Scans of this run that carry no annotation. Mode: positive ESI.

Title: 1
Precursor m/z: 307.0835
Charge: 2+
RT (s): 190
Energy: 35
76.039[12]
84.044[88]
107.994[4]
130.050[100]
131.045[12]
140.017[8]
142.032[5]
144.011[5]
162.022[12]
177.033[32]
178.284[9]
179.049[17]
185.039[7]
199.072[5]
209.005[4]
211.021[7]
231.044[40]
235.021[18]
243.044[13]
257.077[9]
267.054[4]
275.568[11]
290.056[4]
291.065[4]
307.084[4]
355.075[27]
356.079[4]
409.086[5]
//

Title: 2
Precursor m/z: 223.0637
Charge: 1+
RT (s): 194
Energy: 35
57.070[2]
67.054[2]
73.047[13]
75.026[4]
75.044[2]
81.070[3]
91.055[2]
91.057[10]
93.037[5]
93.054[4]
95.086[4]
105.033[2]
105.070[2]
151.024[4]
153.022[3]
169.035[2]
191.001[7]
192.980[3]
192.998[5]
196.975[3]
198.972[3]
207.032[9]
209.012[100]
210.012[3]
211.009[76]
212.987[3]
214.985[2]
216.983[2]
//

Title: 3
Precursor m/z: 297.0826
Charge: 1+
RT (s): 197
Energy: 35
61.010[1]
73.047[31]
91.057[24]
207.032[1]
209.012[3]
223.028[3]
225.043[25]
227.022[6]
229.002[5]
248.989[3]
265.020[24]
266.999[79]
268.979[1]
281.051[100]
283.031[84]
285.010[2]
//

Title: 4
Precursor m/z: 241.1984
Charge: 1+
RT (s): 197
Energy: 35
55.054[2]
57.993[1]
59.031[2]
61.010[1]
67.054[1]
69.070[2]
75.026[77]
77.005[1]
77.042[3]
81.070[2]
91.057[2]
93.036[100]
93.070[2]
95.085[2]
109.101[2]
115.057[8]
119.053[2]
129.073[2]
143.089[1]
167.881[1]
169.932[2]
213.167[7]
223.064[3]
223.188[2]
225.043[10]
227.022[1]
231.990[1]
241.199[42]
//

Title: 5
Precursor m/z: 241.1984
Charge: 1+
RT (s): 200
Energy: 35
55.054[2]
57.070[2]
59.031[3]
62.990[2]
69.070[2]
75.026[71]
76.064[1]
81.070[2]
83.085[2]
91.057[1]
93.036[100]
93.070[1]
95.085[2]
109.101[2]
111.048[1]
115.057[9]
119.052[3]
169.933[2]
209.011[2]
213.167[7]
223.063[1]
223.188[1]
225.043[8]
227.023[2]
241.199[43]
//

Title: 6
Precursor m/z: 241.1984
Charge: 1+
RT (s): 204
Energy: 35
55.054[2]
59.031[1]
60.002[1]
61.010[2]
62.990[2]
67.054[1]
69.070[3]
73.047[1]
75.026[73]
77.042[2]
79.021[1]
81.070[2]
91.057[2]
93.037[100]
95.085[2]
109.101[2]
115.057[10]
119.052[2]
129.073[1]
169.933[3]
209.012[1]
213.167[7]
223.064[2]
223.188[1]
225.043[9]
227.022[2]
231.179[1]
241.199[42]
//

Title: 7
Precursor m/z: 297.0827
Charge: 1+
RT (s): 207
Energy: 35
61.010[2]
73.047[32]
75.026[1]
91.057[26]
209.012[3]
223.028[3]
225.043[27]
227.023[6]
229.002[5]
248.989[3]
265.020[25]
267.000[85]
268.979[2]
281.051[100]
283.031[88]
285.010[3]
//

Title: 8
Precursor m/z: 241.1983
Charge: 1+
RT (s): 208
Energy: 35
55.054[1]
59.031[2]
62.990[2]
69.070[2]
75.026[77]
77.042[2]
77.965[1]
81.070[2]
83.085[2]
93.036[100]
93.070[2]
95.085[1]
97.101[1]
109.101[3]
115.057[9]
119.052[3]
135.000[1]
169.932[1]
213.167[5]
223.064[2]
225.043[8]
227.023[2]
241.199[42]
//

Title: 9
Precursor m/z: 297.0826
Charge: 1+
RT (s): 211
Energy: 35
61.010[1]
73.047[27]
75.026[2]
91.057[27]
209.012[3]
223.027[3]
225.043[26]
227.023[6]
229.002[4]
265.020[11]
267.000[82]
268.979[2]
281.051[46]
283.031[100]
285.010[3]
//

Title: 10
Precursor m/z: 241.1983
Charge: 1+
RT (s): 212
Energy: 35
55.054[3]
59.031[4]
67.054[1]
69.070[3]
73.047[2]
75.026[78]
77.005[1]
77.042[2]
81.069[1]
93.036[100]
95.085[2]
109.101[2]
115.057[9]
169.933[2]
213.167[6]
223.063[3]
225.043[10]
227.023[2]
241.199[41]
//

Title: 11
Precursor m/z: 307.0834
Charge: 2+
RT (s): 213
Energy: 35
76.021[7]
76.039[16]
84.044[100]
130.050[100]
131.045[14]
140.016[6]
142.050[6]
149.606[6]
149.615[10]
149.624[12]
149.633[7]
162.022[14]
177.033[31]
179.049[19]
185.038[8]
199.071[7]
211.021[7]
231.044[50]
233.059[6]
235.021[25]
243.044[15]
257.077[13]
267.054[6]
275.568[11]
290.057[6]
298.571[7]
355.075[30]
409.086[8]
//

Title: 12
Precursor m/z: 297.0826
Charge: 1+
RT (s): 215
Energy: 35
73.047[22]
75.026[1]
91.057[28]
209.012[2]
223.028[2]
225.043[23]
227.023[6]
229.002[5]
251.004[1]
265.020[7]
267.000[73]
268.979[2]
281.051[19]
283.031[100]
285.010[3]
//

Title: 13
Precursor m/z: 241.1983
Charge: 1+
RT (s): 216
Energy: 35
55.054[3]
57.070[1]
59.031[2]
67.054[2]
69.070[2]
73.047[2]
75.026[79]
77.042[3]
83.086[3]
91.057[2]
93.037[100]
93.070[1]
95.085[2]
109.101[1]
115.057[10]
119.052[3]
144.083[1]
169.933[3]
200.764[1]
209.012[2]
213.167[7]
214.808[1]
223.064[2]
223.082[2]
223.188[1]
225.043[9]
227.023[2]
241.199[45]
//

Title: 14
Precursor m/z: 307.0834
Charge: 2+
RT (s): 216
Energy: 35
76.022[7]
76.039[14]
84.044[93]
130.050[100]
131.045[13]
131.053[4]
131.994[6]
140.016[7]
142.050[6]
162.022[13]
177.033[30]
179.049[18]
185.038[7]
199.072[6]
209.005[5]
211.021[6]
231.044[41]
233.060[5]
235.021[19]
243.044[13]
245.059[4]
257.077[12]
275.568[10]
298.570[6]
307.084[5]
355.074[29]
356.077[4]
409.085[7]
//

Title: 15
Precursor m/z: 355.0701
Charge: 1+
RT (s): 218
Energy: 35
61.010[3]
73.047[90]
74.046[17]
74.050[10]
75.026[3]
91.057[77]
92.057[16]
92.061[11]
93.037[1]
266.999[2]
268.000[5]
268.979[15]
269.979[31]
271.959[1]
285.010[44]
286.010[100]
287.008[1]
303.021[1]
304.021[3]
340.040[2]
//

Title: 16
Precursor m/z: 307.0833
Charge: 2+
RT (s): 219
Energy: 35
76.021[6]
76.039[11]
84.044[92]
85.048[4]
130.050[100]
131.045[14]
131.053[4]
131.993[5]
140.016[8]
142.032[4]
142.050[5]
162.022[13]
177.033[32]
179.049[18]
185.038[9]
199.071[7]
209.005[4]
211.021[6]
231.044[45]
233.059[5]
235.021[18]
243.044[13]
257.077[12]
275.568[10]
298.571[7]
307.084[5]
355.074[30]
409.085[6]
//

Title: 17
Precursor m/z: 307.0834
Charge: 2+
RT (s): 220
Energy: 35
76.021[7]
76.039[9]
84.044[92]
85.048[5]
130.050[100]
131.045[13]
131.053[6]
140.016[6]
142.032[5]
142.050[5]
162.022[16]
177.033[31]
178.285[4]
179.049[19]
185.038[7]
199.072[6]
209.005[5]
211.021[6]
231.044[40]
233.060[5]
235.021[18]
243.044[9]
257.077[10]
275.568[7]
298.571[8]
355.075[26]
356.078[5]
409.086[5]
//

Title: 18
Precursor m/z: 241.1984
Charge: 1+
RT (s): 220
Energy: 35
55.054[2]
59.031[3]
62.990[2]
67.054[2]
69.070[2]
73.047[2]
75.026[75]
77.042[3]
81.000[1]
81.070[2]
83.086[1]
93.037[100]
93.070[1]
95.086[3]
97.101[1]
109.101[2]
115.057[9]
119.052[2]
129.073[1]
169.933[2]
209.011[2]
213.167[7]
219.137[1]
223.063[2]
223.187[1]
225.043[8]
227.022[2]
241.199[36]
//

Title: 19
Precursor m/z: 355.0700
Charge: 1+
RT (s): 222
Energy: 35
61.010[2]
73.047[79]
74.046[15]
74.050[10]
75.026[2]
79.021[1]
91.057[81]
92.057[14]
92.061[9]
93.037[1]
267.000[1]
268.000[4]
268.978[14]
269.979[30]
285.010[37]
286.010[100]
303.021[1]
304.021[4]
340.039[2]
//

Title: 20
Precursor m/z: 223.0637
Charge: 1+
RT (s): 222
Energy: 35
55.054[2]
57.070[3]
69.070[2]
73.047[10]
75.026[7]
75.044[3]
81.070[2]
83.049[2]
91.057[11]
93.036[7]
93.054[4]
95.086[5]
109.101[3]
113.096[2]
151.024[3]
169.035[2]
191.001[6]
192.980[4]
192.998[4]
194.977[2]
196.975[3]
207.032[12]
209.012[100]
210.011[3]
211.009[74]
212.988[4]
214.985[3]
216.983[2]
//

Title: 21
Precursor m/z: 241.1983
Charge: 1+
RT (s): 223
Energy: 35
54.933[1]
55.054[2]
59.031[3]
67.054[1]
69.070[2]
73.047[1]
75.026[68]
77.042[2]
81.070[2]
91.057[1]
93.036[100]
93.070[1]
95.085[3]
109.101[2]
115.057[6]
119.052[3]
120.993[1]
129.073[2]
133.068[2]
161.990[1]
169.933[2]
213.167[6]
223.063[2]
223.188[1]
225.043[8]
241.199[40]
//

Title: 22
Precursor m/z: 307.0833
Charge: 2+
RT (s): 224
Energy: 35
76.039[11]
84.044[95]
102.055[5]
130.050[100]
131.045[15]
131.994[4]
142.050[5]
162.022[10]
166.943[4]
177.033[28]
178.282[11]
179.049[14]
185.038[10]
199.072[5]
209.005[6]
211.021[9]
231.044[52]
233.060[4]
235.021[19]
243.044[10]
245.060[4]
257.077[12]
275.568[9]
298.570[7]
355.075[29]
409.087[6]
484.115[5]
534.229[4]
//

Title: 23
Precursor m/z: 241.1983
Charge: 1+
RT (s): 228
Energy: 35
55.054[2]
55.934[2]
59.031[2]
61.010[2]
62.990[2]
67.054[1]
69.070[2]
73.047[2]
75.026[80]
77.042[2]
79.054[1]
81.070[3]
83.085[2]
93.036[100]
93.070[2]
95.086[3]
97.101[1]
109.101[2]
115.057[8]
119.052[3]
129.073[1]
169.933[5]
209.012[2]
213.167[8]
223.064[2]
225.043[11]
227.023[3]
241.199[43]
//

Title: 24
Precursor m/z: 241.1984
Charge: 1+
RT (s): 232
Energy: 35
55.054[1]
59.031[3]
62.990[2]
67.054[1]
69.044[1]
69.070[1]
73.047[2]
73.966[1]
75.026[75]
77.042[2]
77.926[1]
79.054[2]
81.070[3]
91.969[1]
93.037[100]
95.085[2]
115.057[9]
119.052[2]
162.855[1]
169.933[5]
209.012[1]
213.167[6]
223.064[3]
225.043[8]
227.022[3]
228.976[1]
237.254[1]
241.199[36]
//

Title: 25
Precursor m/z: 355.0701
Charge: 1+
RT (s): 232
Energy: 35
61.010[3]
62.990[2]
73.047[72]
74.046[13]
74.050[9]
75.026[3]
79.021[2]
91.057[97]
92.057[20]
92.061[12]
93.037[2]
109.068[2]
266.999[2]
267.999[5]
268.979[14]
269.979[32]
285.010[41]
286.010[100]
287.006[1]
303.021[3]
304.021[6]
340.038[2]
//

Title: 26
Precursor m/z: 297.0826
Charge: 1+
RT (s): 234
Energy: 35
61.010[1]
73.047[29]
91.057[22]
207.032[2]
209.012[4]
223.028[3]
225.043[25]
227.023[5]
229.002[5]
248.988[3]
265.020[22]
267.000[78]
268.979[2]
281.052[100]
283.031[85]
285.010[2]
//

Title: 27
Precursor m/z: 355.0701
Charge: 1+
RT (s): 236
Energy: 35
61.010[2]
62.990[1]
73.047[71]
74.046[13]
74.050[8]
75.026[4]
79.021[2]
91.057[96]
92.057[20]
92.061[11]
93.036[2]
266.999[2]
267.999[4]
268.979[14]
269.979[31]
285.010[41]
286.010[100]
287.007[1]
303.020[2]
304.021[6]
340.040[2]
//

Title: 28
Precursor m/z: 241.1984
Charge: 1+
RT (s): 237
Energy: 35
55.054[3]
57.070[1]
59.031[2]
67.054[1]
69.070[3]
75.026[74]
77.042[3]
81.070[2]
91.057[2]
93.037[100]
95.086[1]
97.101[2]
109.101[1]
115.057[9]
119.052[2]
121.101[1]
129.073[2]
169.933[6]
209.012[1]
213.167[8]
223.064[1]
225.043[9]
227.022[2]
241.199[45]
//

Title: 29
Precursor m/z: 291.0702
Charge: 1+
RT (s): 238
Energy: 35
159.028[100]
291.071[10]
//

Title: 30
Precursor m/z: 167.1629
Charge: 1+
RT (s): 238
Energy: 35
60.086[1]
61.059[1]
61.092[4]
62.065[1]
62.089[1]
65.087[4]
73.047[1]
75.026[1]
81.115[2]
84.960[2]
90.093[2]
91.057[1]
93.037[1]
93.070[1]
103.125[2]
104.057[1]
107.085[1]
108.104[1]
109.110[6]
121.084[4]
121.101[1]
121.158[49]
126.137[9]
149.045[7]
149.153[4]
150.137[4]
151.024[8]
167.163[100]
//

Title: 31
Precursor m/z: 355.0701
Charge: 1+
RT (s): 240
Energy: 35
61.010[3]
62.990[2]
73.047[84]
74.046[14]
74.050[10]
75.026[2]
79.021[2]
81.000[1]
91.057[84]
92.057[16]
92.061[13]
93.037[2]
266.999[2]
267.999[5]
268.978[15]
269.979[33]
271.958[1]
285.010[42]
286.010[100]
303.021[2]
304.021[3]
340.038[2]
//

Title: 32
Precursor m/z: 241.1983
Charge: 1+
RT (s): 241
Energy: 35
59.031[3]
62.990[1]
69.070[2]
70.065[2]
75.026[68]
77.041[1]
81.070[2]
93.037[100]
95.085[3]
97.101[1]
115.057[6]
119.053[2]
129.073[2]
213.167[6]
223.187[1]
241.199[41]
//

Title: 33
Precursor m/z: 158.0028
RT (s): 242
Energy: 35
54.947[1]
55.018[1]
58.065[2]
60.986[9]
63.002[2]
67.054[2]
70.065[3]
71.049[1]
78.997[62]
84.044[3]
84.081[3]
87.044[2]
87.092[2]
88.050[1]
95.049[1]
95.086[2]
97.008[100]
102.091[1]
106.992[82]
111.968[4]
112.076[7]
113.060[2]
113.071[1]
116.070[2]
123.044[1]
125.003[64]
140.071[3]
158.003[3]
//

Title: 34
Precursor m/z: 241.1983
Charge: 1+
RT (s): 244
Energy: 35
55.069[2]
59.031[3]
61.010[2]
62.989[1]
67.054[2]
70.065[1]
75.026[78]
76.000[1]
77.042[3]
81.070[3]
90.896[2]
93.037[100]
95.086[2]
109.903[1]
115.057[7]
119.052[3]
129.073[2]
133.068[2]
181.033[1]
213.167[7]
241.199[44]
//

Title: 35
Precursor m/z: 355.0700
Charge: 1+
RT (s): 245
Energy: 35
61.010[5]
73.047[82]
74.046[15]
74.050[8]
91.057[83]
92.057[20]
92.060[13]
268.000[6]
268.979[14]
269.979[25]
285.010[42]
286.010[100]
287.707[3]
304.022[5]
//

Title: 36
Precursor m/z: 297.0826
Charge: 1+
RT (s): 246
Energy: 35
73.047[33]
91.057[26]
225.043[25]
227.022[4]
229.001[7]
235.191[3]
265.020[24]
266.999[85]
281.051[100]
282.892[3]
283.031[93]
//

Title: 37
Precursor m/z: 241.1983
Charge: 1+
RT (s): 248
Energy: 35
57.070[2]
59.031[3]
69.070[1]
75.026[72]
77.042[2]
81.070[2]
93.036[100]
95.085[2]
111.047[2]
115.057[7]
119.052[2]
129.073[2]
131.887[1]
133.068[1]
213.167[8]
241.199[38]
//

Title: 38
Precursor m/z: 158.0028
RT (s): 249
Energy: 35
56.049[2]
60.986[10]
63.002[3]
67.054[2]
70.065[2]
72.044[2]
74.024[1]
78.997[60]
82.975[1]
84.044[2]
84.081[2]
87.044[2]
87.092[2]
88.076[2]
95.085[3]
97.008[100]
98.060[2]
106.992[87]
111.968[2]
112.076[7]
113.071[2]
125.003[66]
130.008[2]
134.987[2]
140.071[2]
140.078[2]
153.820[1]
158.003[4]
//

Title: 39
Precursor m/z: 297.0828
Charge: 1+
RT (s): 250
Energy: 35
73.047[25]
91.057[24]
102.027[4]
174.972[4]
180.085[4]
190.064[4]
225.043[25]
229.001[4]
241.175[4]
265.020[23]
266.999[88]
281.051[100]
283.031[91]
283.167[4]
//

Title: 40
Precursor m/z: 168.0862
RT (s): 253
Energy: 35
80.057[2]
93.061[1]
94.073[1]
95.076[3]
104.058[4]
105.061[20]
109.056[2]
121.084[15]
122.087[100]
133.056[2]
//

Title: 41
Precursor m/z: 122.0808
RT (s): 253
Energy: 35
53.039[1]
56.965[2]
77.038[4]
78.042[11]
79.018[1]
79.045[6]
79.054[10]
81.070[4]
88.023[2]
92.057[6]
93.061[15]
94.073[4]
95.049[5]
95.076[9]
96.052[14]
97.056[9]
104.053[3]
104.057[8]
105.061[100]
106.048[3]
106.065[3]
107.051[3]
107.073[4]
120.072[3]
//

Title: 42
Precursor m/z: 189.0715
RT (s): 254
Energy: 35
56.005[32]
72.044[100]
100.076[38]
116.070[39]
143.118[44]
165.982[45]
189.072[96]
//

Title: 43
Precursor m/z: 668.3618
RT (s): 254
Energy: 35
100.962[36]
145.112[35]
155.064[32]
193.795[32]
211.053[100]
272.244[34]
278.143[35]
401.988[39]
411.999[37]
446.965[44]
450.553[33]
508.927[43]
//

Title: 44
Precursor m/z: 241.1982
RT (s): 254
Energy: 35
59.031[4]
75.026[70]
77.042[2]
81.000[2]
81.070[2]
93.036[100]
95.016[2]
95.085[3]
104.896[1]
107.086[2]
115.057[7]
119.052[2]
131.917[2]
133.084[2]
213.167[5]
228.071[2]
241.199[42]
//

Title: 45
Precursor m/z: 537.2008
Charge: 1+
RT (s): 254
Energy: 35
73.047[5]
77.957[3]
82.931[3]
91.057[5]
149.044[8]
167.056[5]
179.057[18]
205.037[10]
223.047[45]
226.046[3]
241.058[5]
281.051[11]
282.052[11]
299.062[28]
300.062[19]
322.813[3]
344.974[4]
345.976[4]
371.093[4]
371.119[100]
389.129[4]
415.038[4]
416.037[6]
504.109[11]
520.139[4]
//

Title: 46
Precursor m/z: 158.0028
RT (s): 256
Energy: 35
55.054[2]
56.050[2]
58.065[2]
60.986[10]
63.002[2]
67.054[3]
69.070[2]
70.065[4]
72.044[2]
78.997[57]
84.044[2]
87.044[2]
87.092[2]
88.095[2]
95.049[2]
95.086[2]
97.007[100]
98.060[2]
106.992[90]
112.076[9]
112.112[2]
115.086[2]
116.090[2]
124.089[2]
125.002[67]
130.065[2]
140.071[2]
158.003[3]
//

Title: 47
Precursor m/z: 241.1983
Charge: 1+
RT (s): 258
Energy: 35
59.031[2]
64.914[1]
65.969[2]
66.066[1]
67.054[2]
69.070[2]
75.026[77]
77.042[3]
81.070[3]
93.037[100]
95.086[2]
115.057[9]
118.074[1]
119.053[2]
213.167[8]
241.199[44]
//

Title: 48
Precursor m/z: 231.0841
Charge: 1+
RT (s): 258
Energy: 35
57.721[3]
61.153[3]
70.548[3]
77.332[3]
81.085[3]
126.263[3]
178.282[9]
204.572[3]
218.180[3]
231.084[100]
//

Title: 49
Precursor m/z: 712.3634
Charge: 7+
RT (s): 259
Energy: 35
226.119[5]
658.748[6]
658.948[9]
659.148[9]
659.349[6]
659.549[4]
664.346[5]
664.547[9]
664.747[9]
664.948[7]
709.508[7]
709.651[10]
709.795[11]
709.938[9]
710.081[6]
710.224[4]
712.364[100]
778.148[5]
778.391[5]
813.082[12]
813.250[17]
813.416[15]
813.584[15]
813.751[9]
813.917[4]
830.909[15]
831.408[12]
831.909[5]
//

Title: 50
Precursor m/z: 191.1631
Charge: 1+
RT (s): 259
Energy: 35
64.950[1]
65.087[4]
70.967[1]
79.054[2]
80.945[5]
83.060[19]
84.067[61]
98.955[2]
104.058[2]
105.963[7]
116.966[10]
139.982[9]
144.961[1]
149.108[2]
149.953[2]
151.024[2]
152.023[1]
167.963[1]
167.977[8]
169.035[2]
170.034[2]
191.163[100]
//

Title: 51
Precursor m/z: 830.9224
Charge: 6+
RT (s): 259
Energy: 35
178.289[1]
183.150[1]
213.087[1]
226.119[3]
240.135[2]
244.130[2]
313.188[1]
656.364[1]
749.387[1]
773.644[1]
777.647[1]
777.898[2]
778.149[2]
778.396[2]
813.251[1]
822.405[1]
823.430[2]
823.686[1]
827.756[2]
827.923[2]
828.092[2]
828.256[2]
830.925[100]
913.139[1]
935.977[2]
936.479[2]
936.981[1]
1005.452[2]
//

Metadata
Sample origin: Homo sapiens
MS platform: Thermo Orbitrap Fusion Lumos Tribrid
Material: pre-infusion CD19 CAR-T cells
Method: reversed-phase positive mode
Clinical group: leukemia
Sample: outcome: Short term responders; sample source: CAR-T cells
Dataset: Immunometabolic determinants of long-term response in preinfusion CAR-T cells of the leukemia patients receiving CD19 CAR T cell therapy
